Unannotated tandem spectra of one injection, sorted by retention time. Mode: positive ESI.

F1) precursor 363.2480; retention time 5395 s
- mass_to_charge 99.125, I 28
- mass_to_charge 123.150, I 2
- mass_to_charge 148.971, I 23
- mass_to_charge 167.096, I 2
- mass_to_charge 195.102, I 6
- mass_to_charge 246.198, I 2
- mass_to_charge 247.084, I 100
- mass_to_charge 263.143, I 2
- mass_to_charge 265.022, I 13
- mass_to_charge 275.126, I 4
- mass_to_charge 285.101, I 2
- mass_to_charge 299.230, I 2
- mass_to_charge 301.349, I 5
- mass_to_charge 302.966, I 46
- mass_to_charge 304.059, I 7
- mass_to_charge 305.034, I 30
- mass_to_charge 307.226, I 7
- mass_to_charge 317.182, I 5
- mass_to_charge 318.252, I 2
- mass_to_charge 319.319, I 3
- mass_to_charge 320.087, I 5
- mass_to_charge 321.134, I 5
- mass_to_charge 327.281, I 8
- mass_to_charge 331.223, I 2
- mass_to_charge 335.059, I 2
- mass_to_charge 345.156, I 47
- mass_to_charge 346.221, I 16

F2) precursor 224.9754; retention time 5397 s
- mass_to_charge 84.117, I 5
- mass_to_charge 123.002, I 4
- mass_to_charge 124.142, I 8
- mass_to_charge 141.106, I 10
- mass_to_charge 146.993, I 6
- mass_to_charge 150.090, I 7
- mass_to_charge 151.148, I 5
- mass_to_charge 155.087, I 3
- mass_to_charge 164.172, I 10
- mass_to_charge 165.080, I 3
- mass_to_charge 166.078, I 8
- mass_to_charge 167.109, I 18
- mass_to_charge 168.194, I 6
- mass_to_charge 168.904, I 3
- mass_to_charge 178.204, I 4
- mass_to_charge 179.100, I 25
- mass_to_charge 182.071, I 20
- mass_to_charge 186.937, I 7
- mass_to_charge 207.169, I 100
- mass_to_charge 208.138, I 28

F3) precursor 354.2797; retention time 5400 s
- mass_to_charge 103.080, I 96
- mass_to_charge 123.049, I 3
- mass_to_charge 156.098, I 2
- mass_to_charge 164.142, I 3
- mass_to_charge 175.088, I 100
- mass_to_charge 180.095, I 2
- mass_to_charge 182.046, I 4
- mass_to_charge 183.179, I 4
- mass_to_charge 204.101, I 2
- mass_to_charge 236.278, I 3
- mass_to_charge 238.125, I 3
- mass_to_charge 255.280, I 3
- mass_to_charge 256.227, I 4
- mass_to_charge 267.131, I 6
- mass_to_charge 269.053, I 4
- mass_to_charge 280.186, I 8
- mass_to_charge 290.997, I 2
- mass_to_charge 294.182, I 15
- mass_to_charge 295.059, I 6
- mass_to_charge 296.183, I 6
- mass_to_charge 308.285, I 7
- mass_to_charge 309.214, I 3
- mass_to_charge 311.267, I 5
- mass_to_charge 312.178, I 3
- mass_to_charge 336.157, I 56
- mass_to_charge 337.219, I 74

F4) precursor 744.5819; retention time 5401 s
- mass_to_charge 183.983, I 91
- mass_to_charge 471.341, I 2
- mass_to_charge 504.392, I 6
- mass_to_charge 508.267, I 2
- mass_to_charge 557.159, I 2
- mass_to_charge 588.228, I 3
- mass_to_charge 598.521, I 2
- mass_to_charge 601.658, I 2
- mass_to_charge 603.504, I 100
- mass_to_charge 608.532, I 2
- mass_to_charge 659.204, I 7
- mass_to_charge 664.336, I 3
- mass_to_charge 670.439, I 3
- mass_to_charge 680.240, I 2
- mass_to_charge 681.524, I 2
- mass_to_charge 684.433, I 22
- mass_to_charge 685.435, I 12
- mass_to_charge 686.152, I 9
- mass_to_charge 686.955, I 3
- mass_to_charge 701.312, I 3
- mass_to_charge 708.481, I 3
- mass_to_charge 709.393, I 4
- mass_to_charge 715.643, I 2
- mass_to_charge 725.821, I 14
- mass_to_charge 726.717, I 10
- mass_to_charge 727.399, I 10
- mass_to_charge 735.196, I 6

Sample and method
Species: Homo sapiens
Acquired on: LTQ Orbitrap Velos
Study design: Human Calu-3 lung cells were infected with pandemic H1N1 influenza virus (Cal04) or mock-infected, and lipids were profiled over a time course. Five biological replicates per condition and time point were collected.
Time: 48 h
Material: cultured lung cells, lipid extract
Strain: Calu-3
Extract: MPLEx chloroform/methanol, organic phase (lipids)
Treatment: mock infection
Method: lipidomics LC-MS/MS, positive mode, C18 column, LTQ Orbitrap Velos
Data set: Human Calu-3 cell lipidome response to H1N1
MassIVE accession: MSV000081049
